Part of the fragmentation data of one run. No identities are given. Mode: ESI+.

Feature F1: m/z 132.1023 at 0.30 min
strong (>30%): 86.0979 132.1020
weak (<5%): 87.1007 90.0565

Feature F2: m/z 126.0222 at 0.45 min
strong (>30%): 84.9614 126.0227
medium (5-30%): 98.0635 102.9712 108.9935 115.0057

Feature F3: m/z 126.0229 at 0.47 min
strong (>30%): 84.9611 126.0209
medium (5-30%): 104.9743 110.0278

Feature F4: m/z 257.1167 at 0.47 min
strong (>30%): 132.1024
medium (5-30%): 84.0483 86.0994 110.0720 129.1251 131.0892 133.1041 155.9723 235.0215 240.0605

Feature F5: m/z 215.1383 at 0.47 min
strong (>30%): 215.1377
medium (5-30%): 86.0994 134.0403 139.9987 145.0049 169.1401 173.0818 183.0121 186.1202 193.0020

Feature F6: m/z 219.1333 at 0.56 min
strong (>30%): 86.0977 219.1326
medium (5-30%): 118.0873 150.0563 169.9952 173.1267 184.1326 201.1186 204.0718 208.9649

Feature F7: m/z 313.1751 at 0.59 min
strong (>30%): 132.1024 136.0754 182.0802
medium (5-30%): 86.0977 119.0511 156.0802 165.0534 217.1166 248.2431 265.2493

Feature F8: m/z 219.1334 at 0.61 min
strong (>30%): 219.1323
medium (5-30%): 74.9567 86.0977 118.0873 132.1013 150.0556 173.1256 175.0869 201.1259
weak (<5%): 159.0015

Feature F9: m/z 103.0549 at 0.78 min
strong (>30%): 103.0547
medium (5-30%): 76.0316 84.9569 95.0528 96.0501
weak (<5%): 89.9856

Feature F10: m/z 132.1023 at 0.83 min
strong (>30%): 86.0980 132.1020
medium (5-30%): 84.9600 103.0526
weak (<5%): 87.1017 103.0114 104.0572 113.9579

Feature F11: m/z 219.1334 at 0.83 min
strong (>30%): 219.1319
medium (5-30%): 86.0992 102.0399 123.1137 132.0996 150.0579 173.1237 174.0536 175.0830 201.1191

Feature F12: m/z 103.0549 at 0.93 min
strong (>30%): 103.0542
medium (5-30%): 77.0389 84.9597

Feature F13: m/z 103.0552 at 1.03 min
strong (>30%): 103.0556
medium (5-30%): 77.0401 84.9600

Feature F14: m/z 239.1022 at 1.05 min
strong (>30%): 193.0991 239.1010
medium (5-30%): 136.0717 137.0800 147.0595 165.0500 180.1348 182.0794 200.0944 221.0936

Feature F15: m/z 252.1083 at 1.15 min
strong (>30%): 136.0616 137.0484 252.1067
medium (5-30%): 117.0596 120.0820 121.0798 138.0331 182.0803 195.1192 222.0525

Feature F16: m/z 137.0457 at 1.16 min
strong (>30%): 137.0455
medium (5-30%): 90.9481

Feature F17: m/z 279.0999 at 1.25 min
strong (>30%): 84.0460 104.0518 120.0815 133.0310 150.0566 279.0968
medium (5-30%): 149.0262 216.0714 250.1452 262.0728

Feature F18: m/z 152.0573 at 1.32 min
strong (>30%): 152.0560
medium (5-30%): 98.0717 120.0795 135.0303 145.0893
weak (<5%): 124.8726 128.0494 133.9502

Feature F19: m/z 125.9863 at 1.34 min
strong (>30%): 84.9598 102.9695
medium (5-30%): 84.0809 85.9635 102.9387 125.9856

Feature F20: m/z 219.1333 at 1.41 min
strong (>30%): 219.1316
medium (5-30%): 86.0975 132.1012 133.1021 136.0740 173.1298 177.0024 195.0181 198.1142 201.1208

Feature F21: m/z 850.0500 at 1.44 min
strong (>30%): 807.9975 850.0439
medium (5-30%): 227.9175 245.9420 506.1495 543.9588 563.9662 583.9686 675.9791 809.0034

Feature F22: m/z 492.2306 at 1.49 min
strong (>30%): 492.2274
medium (5-30%): 86.0988 102.0635 171.1127 189.0849 306.1392 322.1213 343.1260 361.1384 490.2246

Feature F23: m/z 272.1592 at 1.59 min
strong (>30%): 155.0810 215.1410 272.1566
medium (5-30%): 127.0840 156.0824 191.1044 219.0137 250.1310 254.1567 264.1478

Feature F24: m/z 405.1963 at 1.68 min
strong (>30%): 235.0898 405.1945
medium (5-30%): 86.0980 148.0617 159.0701 201.1242 219.1343 221.0891 386.1935 403.2177

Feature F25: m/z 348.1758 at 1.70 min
strong (>30%): 86.0979 118.0899 183.1134 201.1214 203.1045 219.1327 229.1201 231.0939 330.1636 348.1745

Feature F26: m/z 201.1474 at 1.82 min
strong (>30%): 86.0978 175.1175 201.1479
medium (5-30%): 110.0769 144.0998 156.1137 158.0947 165.9392 176.1257 199.1756

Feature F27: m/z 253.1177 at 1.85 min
strong (>30%): 120.0819 166.0861 253.1170
medium (5-30%): 84.0460 86.0981 110.0696 130.0514 136.0772 167.0931 207.1099

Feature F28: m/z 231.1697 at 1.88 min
strong (>30%): 86.0979 231.1691
medium (5-30%): 185.1664
weak (<5%): 87.0999 117.0743 118.0866 132.1033

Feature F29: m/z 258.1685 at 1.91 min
strong (>30%): 86.0980 258.1690
medium (5-30%): 131.1171 158.0909 175.1185 183.1151 198.1170 225.1192 242.1500
weak (<5%): 197.1268

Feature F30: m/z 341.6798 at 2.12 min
strong (>30%): 86.0981 110.0721 341.6803
medium (5-30%): 116.0720 132.1029 171.1116 229.1552 318.6729 319.1677 324.1351

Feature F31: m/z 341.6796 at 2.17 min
strong (>30%): 86.0985 110.0721 229.1532 341.6790
medium (5-30%): 212.1034 213.0889 230.1537 252.1053 306.1219 324.1296

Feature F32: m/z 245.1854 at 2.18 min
strong (>30%): 86.0974 245.1846
medium (5-30%): 132.0994
weak (<5%): 84.0817 87.0985 104.0558 116.0699 147.1151 199.1810 227.1668

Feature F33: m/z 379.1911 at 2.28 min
strong (>30%): 86.0976 120.0646 157.0962 185.0915 200.1329 215.1370 229.1526 257.1498 370.1827 377.1878

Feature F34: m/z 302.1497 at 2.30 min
strong (>30%): 185.1290 302.1475
medium (5-30%): 86.0979 116.0676 143.1182 157.1318 171.1126 188.0687 189.1238 201.1280

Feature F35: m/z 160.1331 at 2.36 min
strong (>30%): 86.0975 160.1319
medium (5-30%): 90.9489 98.9764 123.9456 125.0911 136.9568 141.0937 141.9534 149.0123

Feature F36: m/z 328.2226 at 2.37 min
strong (>30%): 215.1378 229.1541 328.2216
medium (5-30%): 116.0726 169.1325 183.1518 197.1270 211.1454 230.1570 326.2027

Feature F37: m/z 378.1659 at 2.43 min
strong (>30%): 120.0824 185.0895 213.0869 259.1637 263.1389 378.1649
medium (5-30%): 86.0979 114.0951 217.1496 301.1182

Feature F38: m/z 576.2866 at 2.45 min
strong (>30%): 217.0802 346.1274 428.2138 576.2819
medium (5-30%): 120.0805 189.0866 217.1297 245.1303 331.1629 459.2078

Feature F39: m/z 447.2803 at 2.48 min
strong (>30%): 86.0981 187.1430 215.1376 233.1470 310.2112 447.2793
medium (5-30%): 116.0716 136.0743 197.1280 328.2210

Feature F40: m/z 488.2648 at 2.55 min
strong (>30%): 229.1198 488.2632
medium (5-30%): 86.0977 120.0821 201.1241 244.1280 245.1174 341.1827 342.2012 413.2396

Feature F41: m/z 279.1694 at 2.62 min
strong (>30%): 86.0975 279.1668
medium (5-30%): 120.0799 149.0177 166.0854 260.7796
weak (<5%): 143.1206 147.0773 166.0390 222.1539

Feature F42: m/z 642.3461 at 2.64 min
strong (>30%): 226.1178 472.2417 642.3472
medium (5-30%): 115.0878 198.1216 227.1225 355.1630 455.2185 473.2441 525.2660

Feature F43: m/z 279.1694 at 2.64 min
strong (>30%): 86.0979 279.1673
medium (5-30%): 143.1169 164.9600 166.0841 167.0903 171.1246 215.1477 216.1057 237.1443

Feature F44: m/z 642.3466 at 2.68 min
strong (>30%): 226.1178 472.2389 642.3494
medium (5-30%): 115.0853 198.1227 212.1028 215.1420 230.1111 355.1600 473.2382

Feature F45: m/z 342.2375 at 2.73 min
strong (>30%): 229.1532 342.2356
medium (5-30%): 86.0976 155.0813 183.1492 211.1438 227.1751 230.1603 231.1653 286.1292

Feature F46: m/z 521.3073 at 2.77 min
strong (>30%): 385.7312 429.2450 521.3063
medium (5-30%): 86.0979 157.1353 185.1274 197.1281 272.1600 429.7468 512.3008

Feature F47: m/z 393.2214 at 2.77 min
strong (>30%): 128.1090 273.1797 393.2216
medium (5-30%): 86.0975 114.0934 116.0685 120.0805 129.1089 159.0897 231.1659

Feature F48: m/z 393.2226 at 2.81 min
strong (>30%): 86.0974 128.1068 273.1817 393.2214
medium (5-30%): 85.0311 114.0930 120.0813 129.1043 159.0927 228.1348

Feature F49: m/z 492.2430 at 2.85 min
strong (>30%): 492.2414
medium (5-30%): 86.0994 110.0717 147.1102 159.0915 193.1081 215.1371 269.1067 270.1062 489.2737

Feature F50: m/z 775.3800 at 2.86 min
strong (>30%): 186.1228 214.1207 775.3813
medium (5-30%): 169.0952 215.1366 216.0960 284.0916 327.2035 693.9940 772.3945

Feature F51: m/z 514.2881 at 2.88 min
strong (>30%): 227.1011 344.1826 514.2861
medium (5-30%): 86.0998 143.1151 199.1071 229.1195 229.1541 286.1362 345.1799

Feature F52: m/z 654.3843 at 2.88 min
strong (>30%): 427.2557 428.2566 654.3818
medium (5-30%): 183.1486 200.1373 245.1101 308.1969 330.1696 330.1988 651.3171

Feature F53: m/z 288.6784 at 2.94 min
strong (>30%): 110.0720 116.0712 251.1517
medium (5-30%): 86.0978 95.0628 111.0725 178.1335 223.1541
weak (<5%): 117.0723 161.1135

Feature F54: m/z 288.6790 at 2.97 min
strong (>30%): 110.0726 116.0707 223.1544 251.1487
medium (5-30%): 86.0977 111.0745 183.1478 217.1460 224.1554 271.1658

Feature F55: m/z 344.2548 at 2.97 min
strong (>30%): 86.0982 185.1660 213.1582 227.1743 344.2580
medium (5-30%): 132.1057 186.1651 226.0942 263.1419 327.1426

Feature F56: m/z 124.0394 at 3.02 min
strong (>30%): 124.0395
weak (<5%): 108.9387

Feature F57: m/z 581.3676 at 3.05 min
strong (>30%): 581.3652
medium (5-30%): 120.0799 169.1333 197.1275 215.1378 265.1528 272.1618 310.2118 578.2843 578.3379

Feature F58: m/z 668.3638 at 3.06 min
strong (>30%): 212.1004 229.1560 440.2531 668.3612
medium (5-30%): 86.0972 195.0743 201.1222 244.0958 326.1787 665.3611

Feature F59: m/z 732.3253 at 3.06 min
strong (>30%): 159.0910 173.1277 227.1019 729.3840 729.4190 729.8487 730.3873
medium (5-30%): 173.0927 729.3240 729.8839

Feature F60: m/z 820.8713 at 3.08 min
strong (>30%): 473.1611 761.3428 772.3267 773.3351 812.3797 817.4389 820.8735
medium (5-30%): 358.1346 659.2361 761.8454

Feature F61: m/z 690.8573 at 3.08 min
strong (>30%): 187.1454 690.8537
medium (5-30%): 86.0977 169.1317 188.1447 215.1394 226.0778 476.2588 687.3397 688.3992

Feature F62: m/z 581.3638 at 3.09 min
strong (>30%): 581.3630
medium (5-30%): 120.0820 155.0812 169.1329 197.1270 215.1365 265.1526 272.1595 578.2522 578.3005

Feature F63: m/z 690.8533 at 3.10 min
strong (>30%): 187.1430 215.1390 690.8555
medium (5-30%): 120.0809 183.1153 248.1605 302.1357 687.3525 688.3310 689.3347

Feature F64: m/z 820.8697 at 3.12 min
strong (>30%): 244.0901 278.1113 473.1681 659.2419 761.3494 772.3201 812.3763 818.3071 819.3079 820.8713

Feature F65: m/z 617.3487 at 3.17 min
strong (>30%): 187.1466 215.1419 617.3527
medium (5-30%): 166.0850 201.1228 286.1385 387.1880 614.3088 614.8218 615.3193

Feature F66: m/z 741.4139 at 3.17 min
strong (>30%): 415.2198 416.2238 741.4134
medium (5-30%): 211.1393 228.1347 284.1203 327.2017 397.2076 514.2724 738.4044

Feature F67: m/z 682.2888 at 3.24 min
strong (>30%): 159.0924 170.0647 174.0882 202.0840 623.7455 673.2969 673.7833 674.2814 679.3701 682.2869

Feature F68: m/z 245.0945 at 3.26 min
strong (>30%): 162.0223 245.0949
medium (5-30%): 116.0182 142.0669 144.0119 163.0728 170.0597 203.0307
weak (<5%): 99.0117 210.9699

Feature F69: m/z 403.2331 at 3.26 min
strong (>30%): 86.0980 157.1333 171.1127 185.1242 256.1707 287.1956
medium (5-30%): 116.0713 148.0585 210.1148 231.1700

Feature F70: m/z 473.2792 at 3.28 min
strong (>30%): 86.0979 120.0810 229.1544 388.2259 473.2841
medium (5-30%): 143.1171 159.0928 298.1794 331.1987 467.9183

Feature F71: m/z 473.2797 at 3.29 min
strong (>30%): 120.0804 229.1533 388.2217 388.7306 473.2747
medium (5-30%): 143.1176 171.1107 217.1381 230.1594 314.6930

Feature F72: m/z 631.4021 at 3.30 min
strong (>30%): 185.1635 213.1563 500.3080 631.4009
medium (5-30%): 161.0915 173.1280 187.1084 211.1482 314.2094 628.9863

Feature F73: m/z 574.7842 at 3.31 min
strong (>30%): 86.0975 118.0852 120.0829 172.0734 201.1218 214.1182 229.1539 265.1443 302.1483 327.1985

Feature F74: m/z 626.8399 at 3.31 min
strong (>30%): 226.1175 577.3145 626.8373
medium (5-30%): 86.0990 156.0779 213.1607 271.1422 296.1954 578.3142 625.3101

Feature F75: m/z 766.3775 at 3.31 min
strong (>30%): 766.3773
medium (5-30%): 215.1360 229.1525 495.1898 552.2947 553.3038 556.2350 762.4547 763.4308 764.4081

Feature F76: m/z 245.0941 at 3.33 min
strong (>30%): 245.0957
medium (5-30%): 110.9762 123.0788 130.0660 131.0829 144.0090 162.0187 187.0777 197.1327 227.1549

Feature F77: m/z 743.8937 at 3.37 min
strong (>30%): 185.1645 743.8915
medium (5-30%): 86.0977 227.1074 229.1171 273.1356 277.1183 284.1246 489.2697 741.3713

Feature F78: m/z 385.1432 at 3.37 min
strong (>30%): 180.1017 303.1669
medium (5-30%): 124.0766 126.0558 129.1015 175.0758 181.1039 304.1721 318.1817 377.1677

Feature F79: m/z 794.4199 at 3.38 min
strong (>30%): 794.4183
medium (5-30%): 87.8769 120.0823 183.1474 213.1603 214.1629 259.1325 423.2336 541.2703 791.3826

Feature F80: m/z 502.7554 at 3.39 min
strong (>30%): 86.0982 156.0801 159.0904 173.1263 201.1217 229.1501 493.2455 500.3446 502.7516
medium (5-30%): 339.2274

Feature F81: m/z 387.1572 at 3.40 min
strong (>30%): 180.1015
medium (5-30%): 129.1038 181.1038 303.1715 305.1848
weak (<5%): 86.0980 121.0859 126.0924 201.1203 304.1753

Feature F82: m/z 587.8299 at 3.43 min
strong (>30%): 587.8297
medium (5-30%): 86.0988 187.1429 215.1379 229.1509 344.1186
weak (<5%): 229.0935 246.1087 457.2044 474.2184

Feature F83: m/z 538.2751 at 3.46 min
strong (>30%): 173.0916 201.0854 229.1529 288.2034 438.2314 538.2693
medium (5-30%): 215.1372 498.4909 519.0281 529.7707

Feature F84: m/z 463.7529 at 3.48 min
strong (>30%): 245.1117
medium (5-30%): 195.1089 197.1254 209.0912 217.1345 235.1045 246.1220 448.2480 461.2729 463.7578

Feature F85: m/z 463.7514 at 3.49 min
strong (>30%): 245.1152
medium (5-30%): 86.0976 120.0816 169.1392 217.1325 246.1147 341.6980 342.1836 350.1972 359.2131

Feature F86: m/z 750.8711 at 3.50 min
strong (>30%): 173.1283 201.1220 748.4183 750.8705
medium (5-30%): 202.0847 258.1079 261.1147 261.1578 518.2597 697.3986

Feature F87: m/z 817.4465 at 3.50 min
strong (>30%): 295.1407 817.4451
medium (5-30%): 195.0757 212.1013 229.1555 278.1113 313.1524 408.2241 426.2374 589.2984

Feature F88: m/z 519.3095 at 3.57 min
strong (>30%): 126.0238 462.2647 466.2599 484.2826 502.2881
medium (5-30%): 135.1185 148.0036 337.2488 467.2642 517.2610

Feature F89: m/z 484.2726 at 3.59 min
strong (>30%): 126.0236 323.2346 466.2576
medium (5-30%): 159.0892 185.1319 215.1481 299.2354 324.2368 448.2482 467.2599

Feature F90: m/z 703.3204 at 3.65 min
strong (>30%): 256.1457 274.1216 284.1345 333.1566 430.2049 431.2078 703.3182
medium (5-30%): 246.1201 316.1323 700.3737

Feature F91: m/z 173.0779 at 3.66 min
strong (>30%): 150.0141 173.0787
medium (5-30%): 131.0099 137.0977

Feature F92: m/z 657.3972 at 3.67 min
strong (>30%): 263.1366 360.1902 657.3925
medium (5-30%): 171.1488 199.1416 233.1503 361.1870 554.2401 606.3231 654.8239

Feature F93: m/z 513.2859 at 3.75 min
strong (>30%): 126.0236 171.1469 199.1422 245.1116 414.2173 462.2661 480.2777
medium (5-30%): 353.2500 460.2460 496.2711

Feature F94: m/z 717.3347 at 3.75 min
strong (>30%): 256.1464 284.1367 430.2074 714.3801
medium (5-30%): 86.0976 183.1512 193.0951 200.1388 428.2194 715.3946

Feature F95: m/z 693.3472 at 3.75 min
strong (>30%): 229.1159 300.1519 693.3487
medium (5-30%): 201.1249 213.1206 230.1210 242.1501 690.3763 690.8442 691.3748

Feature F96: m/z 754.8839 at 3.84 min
strong (>30%): 157.0637 754.8827
medium (5-30%): 130.0626 160.1288 191.1253 288.1433 316.1316 570.2694 630.3083 751.8859

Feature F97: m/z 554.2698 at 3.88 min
strong (>30%): 86.0983 120.0827 148.0022 233.1629 261.1569 295.1671 500.2170 518.2244 536.2411 552.2332

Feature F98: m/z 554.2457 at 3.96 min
strong (>30%): 536.2322 554.2462
medium (5-30%): 500.2125 518.2253 519.2289 537.2405
weak (<5%): 222.9820 520.2254 524.2297 552.2333

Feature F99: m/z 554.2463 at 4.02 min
strong (>30%): 554.2457
medium (5-30%): 500.2104 518.2232 536.2324 537.2367
weak (<5%): 148.0074 470.2661 519.2241 520.2286 524.2396

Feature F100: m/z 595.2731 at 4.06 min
strong (>30%): 554.2454
medium (5-30%): 462.2658 518.2258 536.2354 555.2499 556.2466 572.2589 573.2562
weak (<5%): 500.2143 537.2446

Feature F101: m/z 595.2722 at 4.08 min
strong (>30%): 554.2463 593.3615
medium (5-30%): 462.2610 518.2324 536.2323 537.2383 555.2495 556.2514 572.2529 573.2611

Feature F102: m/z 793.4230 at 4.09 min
strong (>30%): 462.2660 480.2770 518.2246 536.2353
medium (5-30%): 126.0231 337.2533 481.2849 500.2155 519.2271 537.2347

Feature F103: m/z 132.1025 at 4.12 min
strong (>30%): 86.0983 132.1022
medium (5-30%): 89.8866 90.9480

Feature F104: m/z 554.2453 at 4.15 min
strong (>30%): 552.2308 554.2442
medium (5-30%): 518.2242 534.2218 536.2391 537.2416
weak (<5%): 341.2534 501.2144 516.2121 535.2180

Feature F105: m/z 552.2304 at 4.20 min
strong (>30%): 552.2287
medium (5-30%): 264.0245 518.2210 527.2590 534.2172 536.2390 538.2627
weak (<5%): 148.0040 282.0314 537.2733

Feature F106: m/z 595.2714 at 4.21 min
strong (>30%): 470.2596 536.2392 552.2301 554.2474 570.2401 572.2592
medium (5-30%): 344.1725 462.2663 534.2189 553.2311

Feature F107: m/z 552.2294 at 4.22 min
strong (>30%): 552.2332
medium (5-30%): 86.0976 264.0172 282.0338 471.2480 516.2118 527.0009 527.2565 534.2219 536.2527

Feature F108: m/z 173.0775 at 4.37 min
strong (>30%): 150.0154 173.0774
medium (5-30%): 88.0150 122.0199 128.1067 144.1011 149.9453 156.0751
weak (<5%): 151.9429

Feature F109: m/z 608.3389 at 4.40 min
strong (>30%): 608.3417
medium (5-30%): 86.0962 116.0779 169.1342 197.1294 199.1077 227.0981 298.1803 369.2585 551.3306

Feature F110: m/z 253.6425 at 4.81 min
strong (>30%): 215.1199 224.1236 233.1294 242.1307
medium (5-30%): 137.0569 183.0839 192.0913 201.0087 210.1146 250.1279

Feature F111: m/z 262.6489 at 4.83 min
strong (>30%): 224.1263 242.1380 261.1260
medium (5-30%): 135.1194 203.1006 215.1197 233.1292 251.1401 254.1449 255.1496

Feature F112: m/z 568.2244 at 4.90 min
strong (>30%): 393.2092 411.2211 429.2309 527.1996 545.2087
medium (5-30%): 447.2458 509.1831 546.2138 547.2083 566.3757

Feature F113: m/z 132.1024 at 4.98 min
strong (>30%): 86.0981 132.1021
medium (5-30%): 86.0264 90.9411 115.0775
weak (<5%): 113.9404 113.9642

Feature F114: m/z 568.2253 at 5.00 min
strong (>30%): 527.1987 545.2103
medium (5-30%): 393.2103 411.2220 429.2342 430.2383 447.2414 528.2049 546.2166 565.4153

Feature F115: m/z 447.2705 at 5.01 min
strong (>30%): 447.2698
weak (<5%): 113.9189 135.1139 149.1344 329.1778 393.1996 404.3044 415.2025 444.2625 445.2559

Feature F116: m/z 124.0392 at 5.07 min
strong (>30%): 124.0401
weak (<5%): 102.9711

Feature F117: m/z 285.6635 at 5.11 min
strong (>30%): 215.1185 224.1251 233.1301 242.1336 251.1418 260.1457 263.1545 272.1532
medium (5-30%): 191.1024 206.1163

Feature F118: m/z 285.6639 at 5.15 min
strong (>30%): 215.1205 224.1254 242.1350 251.1403 260.1452 272.1529
medium (5-30%): 191.1106 206.1128 233.1297 263.1472

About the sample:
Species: Mus musculus
Instrument: maXis
Method: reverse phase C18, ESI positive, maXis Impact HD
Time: 11 months
Material: feces
Health: SI, NASH, obese
Extract: ethanol-water (9:1)
Treatment: high-fat diet
Strain: C57Bl/6
Antibiotics: none
Study: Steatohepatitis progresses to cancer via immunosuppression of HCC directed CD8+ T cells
